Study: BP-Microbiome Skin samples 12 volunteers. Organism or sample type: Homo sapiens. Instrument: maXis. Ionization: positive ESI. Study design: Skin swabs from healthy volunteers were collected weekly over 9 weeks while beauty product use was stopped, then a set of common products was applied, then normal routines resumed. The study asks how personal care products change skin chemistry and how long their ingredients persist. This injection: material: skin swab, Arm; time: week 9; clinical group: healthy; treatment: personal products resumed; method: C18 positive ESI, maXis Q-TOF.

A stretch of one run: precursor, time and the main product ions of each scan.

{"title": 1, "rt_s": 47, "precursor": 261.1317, "mz_array": [186.068, 200.036, 207.886, 217.074, 219.971, 233.057, 234.020, 243.136, 246.061, 247.836, 261.130], "intensity_array": [23, 39, 6, 22, 26, 27, 22, 24, 21, 3, 100]}

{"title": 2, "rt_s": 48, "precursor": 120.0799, "mz_array": [84.966, 91.056, 102.971, 103.049, 120.078], "intensity_array": [16, 12, 17, 7, 100]}

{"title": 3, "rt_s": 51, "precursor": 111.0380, "mz_array": [78.001, 79.016, 87.001, 88.021, 89.885, 91.024, 92.942, 96.007, 99.011, 106.031], "intensity_array": [50, 53, 100, 71, 13, 59, 51, 68, 51, 55]}

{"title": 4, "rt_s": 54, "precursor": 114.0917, "mz_array": [93.527, 114.092], "intensity_array": [38, 100]}

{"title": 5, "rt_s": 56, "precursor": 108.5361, "mz_array": [89.963, 90.948, 96.008, 105.014], "intensity_array": [100, 55, 68, 90]}

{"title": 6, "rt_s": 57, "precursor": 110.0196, "mz_array": [79.014, 87.001, 90.004, 90.951, 93.041, 94.039, 97.033, 99.011, 100.128, 105.014], "intensity_array": [59, 52, 54, 38, 51, 58, 39, 100, 29, 59]}

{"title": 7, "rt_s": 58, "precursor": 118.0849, "mz_array": [91.063, 102.055, 108.016, 118.087], "intensity_array": [14, 23, 28, 100]}

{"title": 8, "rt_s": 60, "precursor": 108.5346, "mz_array": [90.945, 96.012, 97.512, 98.509], "intensity_array": [60, 32, 30, 100]}

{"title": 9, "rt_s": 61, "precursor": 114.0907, "mz_array": [96.967, 98.630, 102.509, 114.089], "intensity_array": [19, 2, 15, 100]}

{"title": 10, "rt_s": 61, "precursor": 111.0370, "mz_array": [87.005, 99.010, 100.055, 106.099, 106.899, 109.037, 111.039], "intensity_array": [82, 100, 68, 24, 44, 81, 27]}

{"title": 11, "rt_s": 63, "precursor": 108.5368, "mz_array": [87.004, 87.066, 98.011], "intensity_array": [76, 39, 100]}

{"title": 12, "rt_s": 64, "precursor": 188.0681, "mz_array": [118.066, 132.093, 141.088, 144.096, 145.956, 151.983, 164.032, 170.963, 181.966, 188.070], "intensity_array": [13, 17, 18, 10, 15, 17, 17, 19, 21, 100]}

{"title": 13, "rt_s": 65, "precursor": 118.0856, "mz_array": [116.961, 117.093, 118.085], "intensity_array": [27, 15, 100]}

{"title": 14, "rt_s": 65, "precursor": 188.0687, "mz_array": [101.059, 116.059, 118.061, 143.079, 143.112, 144.077, 146.060, 153.053, 160.085, 162.007, 163.964, 170.044, 170.787, 170.963, 171.028, 188.067], "intensity_array": [39, 32, 34, 26, 5, 18, 67, 33, 42, 32, 23, 33, 7, 19, 21, 100]}

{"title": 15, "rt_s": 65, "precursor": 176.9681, "mz_array": [90.944, 92.932, 97.962, 106.993, 118.944, 131.976, 141.046, 141.088, 141.956, 158.003, 158.961, 159.964, 159.987], "intensity_array": [48, 5, 27, 56, 50, 44, 15, 34, 70, 100, 45, 37, 38]}

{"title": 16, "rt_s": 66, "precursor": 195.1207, "mz_array": [100.076, 138.059, 151.097, 167.107, 168.067, 195.120], "intensity_array": [21, 27, 36, 22, 21, 100]}

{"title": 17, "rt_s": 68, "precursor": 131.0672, "mz_array": [111.017, 113.058, 113.958, 121.035], "intensity_array": [70, 79, 59, 100]}

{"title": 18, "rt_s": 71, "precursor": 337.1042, "mz_array": [163.028, 175.058, 188.069, 223.078, 239.966, 244.878, 278.173, 302.986, 307.055, 337.100], "intensity_array": [31, 4, 34, 30, 25, 19, 24, 29, 27, 100]}

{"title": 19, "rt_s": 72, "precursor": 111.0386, "mz_array": [87.003, 88.024, 91.029, 96.016, 98.907, 99.015, 100.029, 101.902, 105.016], "intensity_array": [91, 100, 57, 67, 25, 11, 54, 21, 63]}

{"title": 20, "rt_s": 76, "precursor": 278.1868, "mz_array": [83.033, 101.057, 190.078, 192.087, 196.144, 233.129, 261.019, 262.135, 278.189], "intensity_array": [44, 39, 34, 31, 49, 41, 27, 25, 100]}

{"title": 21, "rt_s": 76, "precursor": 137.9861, "mz_array": [84.959, 93.046, 93.072, 102.969, 109.064, 118.959, 120.980, 121.037, 121.095], "intensity_array": [95, 100, 58, 49, 16, 16, 35, 45, 54]}

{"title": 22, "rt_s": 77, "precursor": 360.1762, "mz_array": [163.077, 164.083, 181.047, 198.014, 223.004, 250.081, 344.152, 348.911, 352.911], "intensity_array": [100, 54, 52, 21, 5, 27, 43, 42, 40]}

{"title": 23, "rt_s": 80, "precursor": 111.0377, "mz_array": [87.002, 88.023, 96.012, 97.029, 100.017, 106.091], "intensity_array": [42, 100, 45, 40, 44, 14]}

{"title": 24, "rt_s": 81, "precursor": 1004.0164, "mz_array": [154.093, 580.965, 601.259, 626.680, 641.003, 665.123, 671.980, 696.822, 721.010, 754.578, 772.656, 785.735, 793.668, 937.782, 937.879, 941.444, 944.004, 944.973, 944.986, 945.023, 950.365, 987.109], "intensity_array": [58, 33, 43, 26, 48, 33, 28, 40, 36, 35, 59, 41, 30, 49, 29, 31, 100, 38, 37, 58, 29, 29]}

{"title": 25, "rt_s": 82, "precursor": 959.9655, "mz_array": [328.005, 395.778, 530.268, 530.744, 582.825, 616.262, 617.225, 621.371, 637.495, 642.866, 678.954, 685.954, 792.296, 837.025, 843.190, 896.878, 903.868, 952.620, 958.021], "intensity_array": [64, 74, 21, 78, 71, 17, 34, 100, 45, 29, 66, 55, 72, 59, 66, 47, 48, 26, 72]}

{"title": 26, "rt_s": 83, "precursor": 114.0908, "mz_array": [79.983, 96.959, 114.089], "intensity_array": [27, 22, 100]}

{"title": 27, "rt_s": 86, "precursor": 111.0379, "mz_array": [87.004, 89.936, 96.005, 99.012, 101.031, 109.043, 109.093, 111.039], "intensity_array": [88, 45, 100, 91, 15, 95, 34, 80]}

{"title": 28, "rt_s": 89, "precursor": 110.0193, "mz_array": [75.031, 77.996, 87.003, 97.023, 99.009, 99.037, 110.021], "intensity_array": [7, 100, 40, 36, 59, 27, 61]}

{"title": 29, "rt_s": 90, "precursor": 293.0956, "mz_array": [115.112, 132.059, 140.054, 160.059, 160.079, 161.062, 164.874, 202.082, 247.051, 247.085, 265.969, 268.944, 275.104], "intensity_array": [81, 100, 93, 75, 77, 51, 11, 53, 93, 93, 42, 74, 51]}

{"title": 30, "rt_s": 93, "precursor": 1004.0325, "mz_array": [183.102, 209.071, 469.907, 504.764, 545.087, 554.283, 597.200, 626.868, 727.102, 797.575, 825.408, 856.915, 921.972, 928.908, 943.980, 943.997, 944.105, 944.991, 945.055, 946.005, 956.785, 998.647], "intensity_array": [30, 47, 15, 26, 17, 37, 24, 40, 24, 32, 33, 27, 20, 16, 57, 100, 22, 27, 14, 29, 22, 22]}

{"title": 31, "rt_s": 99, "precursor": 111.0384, "mz_array": [74.973, 75.943, 79.012, 88.022, 96.014, 108.012], "intensity_array": [34, 48, 37, 100, 28, 36]}

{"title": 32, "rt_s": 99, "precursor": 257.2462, "mz_array": [89.063, 133.094, 137.895, 163.072, 205.177, 209.019, 237.071, 238.220, 238.775, 239.144, 257.247], "intensity_array": [21, 21, 2, 19, 10, 16, 9, 11, 12, 100, 19]}

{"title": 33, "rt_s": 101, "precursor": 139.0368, "mz_array": [84.960, 93.036, 96.957, 97.960, 111.043, 120.980], "intensity_array": [76, 100, 66, 76, 26, 76]}

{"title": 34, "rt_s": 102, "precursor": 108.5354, "mz_array": [84.419, 87.506, 92.314, 97.512, 98.512], "intensity_array": [2, 24, 2, 4, 100]}

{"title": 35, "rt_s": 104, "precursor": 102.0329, "mz_array": [79.014, 84.958, 88.023], "intensity_array": [22, 36, 100]}

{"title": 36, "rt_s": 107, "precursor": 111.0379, "mz_array": [87.003, 89.024, 89.503, 90.527, 98.439, 98.512, 98.598, 99.011, 99.511, 99.532, 107.514], "intensity_array": [34, 32, 23, 27, 3, 100, 6, 29, 29, 31, 27]}

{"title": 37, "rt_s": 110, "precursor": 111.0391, "mz_array": [77.997, 87.005, 88.022, 88.942, 89.019, 90.010, 97.025, 99.009, 100.029], "intensity_array": [41, 37, 67, 15, 38, 23, 35, 100, 38]}

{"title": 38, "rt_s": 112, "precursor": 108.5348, "mz_array": [89.503, 90.952, 95.007, 97.518, 98.512, 99.959, 104.790], "intensity_array": [48, 42, 59, 36, 100, 21, 5]}

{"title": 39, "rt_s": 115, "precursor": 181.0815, "mz_array": [97.970, 125.061, 127.036, 138.077, 139.964, 140.987, 141.957, 159.968, 160.115, 161.999, 163.075, 164.007, 165.081, 171.049, 175.982, 177.980], "intensity_array": [58, 35, 26, 48, 100, 56, 12, 61, 50, 32, 47, 51, 28, 46, 41, 40]}

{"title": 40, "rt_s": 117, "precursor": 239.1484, "mz_array": [89.058, 90.059, 97.061, 101.055, 102.953, 104.910, 133.088, 134.082, 151.094, 151.112, 163.036, 163.078, 177.105, 177.150, 178.112, 179.026, 188.923, 193.099, 203.067, 221.164, 223.048, 223.191], "intensity_array": [100, 21, 31, 20, 12, 18, 49, 28, 16, 24, 28, 43, 22, 35, 26, 12, 18, 10, 23, 25, 28, 24]}

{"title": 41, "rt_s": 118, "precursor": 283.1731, "mz_array": [89.060, 102.017, 133.088, 134.086, 158.094, 177.111, 192.183, 195.120, 202.996, 204.102, 241.119, 262.247, 264.205, 265.127, 267.092, 276.322], "intensity_array": [65, 7, 100, 63, 58, 78, 67, 60, 47, 52, 54, 60, 49, 50, 57, 33]}

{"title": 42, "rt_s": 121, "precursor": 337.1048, "mz_array": [87.106, 99.045, 101.059, 121.061, 132.109, 133.082, 137.079, 139.046, 167.138, 189.155, 225.131, 256.224, 256.826, 257.259, 293.150, 303.100, 317.137, 337.104, 337.110], "intensity_array": [5, 52, 35, 65, 41, 47, 19, 32, 35, 43, 47, 28, 19, 32, 37, 50, 32, 30, 100]}

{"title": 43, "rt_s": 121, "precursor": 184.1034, "mz_array": [84.962, 93.064, 97.065, 97.965, 100.074, 109.068, 113.965, 114.961, 125.060, 141.086, 141.960, 142.969, 148.961, 155.104, 155.974, 159.968, 160.964, 162.197, 165.050, 165.083, 167.063, 177.987], "intensity_array": [34, 29, 47, 37, 28, 31, 25, 37, 73, 43, 43, 53, 36, 100, 26, 65, 28, 26, 34, 33, 36, 27]}

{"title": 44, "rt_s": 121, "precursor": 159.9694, "mz_array": [89.938, 97.965, 113.964, 141.962], "intensity_array": [25, 54, 55, 100]}

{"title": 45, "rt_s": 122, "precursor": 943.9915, "mz_array": [118.087, 161.012, 223.090, 296.081, 299.198, 385.129, 523.806, 556.189, 649.278, 680.981, 709.589, 719.196, 728.684, 730.056, 754.987, 777.897, 785.595, 840.906, 862.978, 865.344, 896.080, 943.986], "intensity_array": [17, 31, 36, 20, 29, 26, 18, 17, 23, 18, 17, 22, 20, 21, 16, 18, 34, 21, 17, 27, 19, 100]}

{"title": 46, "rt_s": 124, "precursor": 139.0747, "mz_array": [84.964, 102.973, 116.967, 120.978, 121.970, 139.077], "intensity_array": [100, 43, 52, 42, 40, 49]}

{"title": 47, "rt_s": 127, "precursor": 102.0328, "mz_array": [84.955, 87.979, 88.022, 97.028, 100.033], "intensity_array": [25, 15, 100, 33, 17]}

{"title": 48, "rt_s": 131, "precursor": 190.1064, "mz_array": [84.958, 92.016, 118.089, 144.000, 144.102, 145.104, 161.064, 167.971, 168.046, 169.071, 172.097, 190.104], "intensity_array": [23, 16, 18, 19, 100, 23, 24, 20, 34, 26, 45, 56]}

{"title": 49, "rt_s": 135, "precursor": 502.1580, "mz_array": [131.051, 137.057, 156.105, 171.002, 173.078, 181.053, 195.063, 206.050, 246.102, 267.099, 272.890, 293.147, 326.175, 343.124, 345.134, 346.394, 365.882, 366.978, 391.236, 424.221, 491.727, 502.164], "intensity_array": [33, 87, 22, 31, 28, 30, 27, 26, 23, 22, 28, 27, 26, 23, 34, 24, 33, 29, 28, 33, 31, 100]}

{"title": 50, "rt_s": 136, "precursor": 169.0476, "mz_array": [93.032, 112.042, 122.021, 125.054, 141.050, 151.053, 151.097, 152.095, 154.970, 156.031, 167.063, 167.189, 169.046], "intensity_array": [53, 63, 33, 52, 27, 38, 49, 65, 38, 39, 45, 5, 100]}

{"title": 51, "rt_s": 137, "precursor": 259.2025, "mz_array": [100.035, 100.951, 139.069, 146.040, 146.071, 149.095, 156.137, 165.086, 178.996, 181.082, 194.946, 207.104, 219.058, 225.105, 241.147, 242.148], "intensity_array": [14, 3, 22, 35, 45, 21, 100, 29, 17, 39, 26, 29, 22, 22, 31, 13]}

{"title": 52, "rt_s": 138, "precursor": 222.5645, "mz_array": [149.090, 159.974, 163.109, 187.097, 211.053, 212.054], "intensity_array": [55, 51, 51, 36, 64, 100]}

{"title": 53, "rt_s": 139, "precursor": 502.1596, "mz_array": [100.120, 137.061, 167.079, 171.044, 173.989, 175.026, 184.096, 184.134, 212.077, 256.991, 301.079, 318.115, 336.116, 424.073, 424.708, 429.070, 441.169, 445.015, 455.166, 471.136, 499.152, 502.157], "intensity_array": [43, 60, 61, 53, 47, 49, 47, 52, 67, 47, 59, 52, 56, 43, 58, 52, 64, 53, 45, 100, 60, 99]}

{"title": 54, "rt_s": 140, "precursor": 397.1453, "mz_array": [133.027, 167.070, 168.986, 195.101, 207.049, 209.082, 214.149, 255.121, 275.094, 303.031, 315.080, 318.097, 333.134, 335.180, 343.131, 352.199, 354.211, 372.236, 380.191, 395.154, 395.260, 397.145], "intensity_array": [65, 100, 41, 58, 42, 40, 38, 32, 38, 35, 71, 37, 48, 32, 31, 52, 37, 53, 33, 35, 35, 94]}

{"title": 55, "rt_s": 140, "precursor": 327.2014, "mz_array": [85.063, 86.094, 89.058, 95.081, 132.096, 133.085, 149.058, 175.129, 181.055, 186.963, 200.101, 208.089, 221.133, 223.018, 239.156, 265.172, 280.153, 284.263, 291.159, 304.899, 325.160, 327.200], "intensity_array": [26, 20, 88, 23, 24, 43, 26, 28, 23, 20, 27, 35, 25, 25, 23, 30, 44, 21, 37, 21, 29, 100]}

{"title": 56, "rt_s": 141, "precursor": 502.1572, "mz_array": [85.022, 129.106, 137.058, 138.056, 186.076, 192.037, 195.107, 215.052, 224.136, 245.192, 251.066, 267.280, 281.135, 317.082, 356.017, 356.133, 372.413, 477.118, 483.016, 486.215, 499.503, 500.196], "intensity_array": [60, 65, 57, 65, 65, 75, 74, 49, 69, 62, 70, 57, 49, 48, 77, 48, 100, 60, 74, 51, 62, 50]}

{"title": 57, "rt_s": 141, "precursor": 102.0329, "mz_array": [79.017, 84.936, 84.956, 88.022], "intensity_array": [55, 45, 79, 100]}

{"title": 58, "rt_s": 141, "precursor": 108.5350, "mz_array": [86.006, 87.005, 87.066], "intensity_array": [35, 100, 8]}

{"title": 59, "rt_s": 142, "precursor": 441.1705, "mz_array": [123.046, 140.065, 153.055, 180.863, 205.055, 216.980, 231.055, 232.999, 239.068, 257.109, 267.124, 268.074, 270.056, 316.079, 366.829, 368.208, 374.141, 420.841, 423.058, 429.716, 439.207, 441.172], "intensity_array": [35, 38, 36, 43, 34, 42, 39, 30, 34, 42, 34, 39, 28, 38, 42, 32, 38, 33, 28, 36, 30, 100]}

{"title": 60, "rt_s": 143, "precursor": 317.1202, "mz_array": [129.101, 132.027, 142.089, 149.090, 167.074, 173.125, 178.065, 179.065, 182.049, 194.058, 210.087, 223.057, 228.100, 238.054, 248.064, 265.149, 272.138, 274.067, 279.909, 283.061, 283.121, 315.175], "intensity_array": [48, 45, 58, 54, 45, 49, 51, 52, 50, 100, 47, 69, 59, 62, 64, 50, 49, 47, 48, 56, 50, 67]}

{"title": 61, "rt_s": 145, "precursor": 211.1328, "mz_array": [125.999, 133.103, 149.056, 153.085, 175.126, 193.118, 195.121, 196.131, 198.126, 201.081, 208.821, 209.080, 211.130], "intensity_array": [28, 37, 25, 38, 28, 39, 31, 47, 45, 45, 4, 31, 100]}

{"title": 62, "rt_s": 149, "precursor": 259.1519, "mz_array": [95.083, 111.085, 129.052, 132.098, 138.101, 146.047, 147.063, 151.077, 157.081, 162.103, 167.105, 197.084, 197.125, 199.070, 200.990, 211.924, 225.033, 226.198, 241.153, 242.176, 243.052, 243.131], "intensity_array": [32, 34, 26, 27, 36, 26, 25, 29, 37, 37, 36, 27, 27, 25, 23, 28, 32, 34, 41, 31, 22, 100]}

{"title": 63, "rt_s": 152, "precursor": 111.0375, "mz_array": [86.026, 87.004, 88.022, 90.006, 96.007, 97.027, 99.013, 102.109, 108.014, 108.869], "intensity_array": [16, 100, 14, 29, 27, 11, 77, 32, 29, 7]}
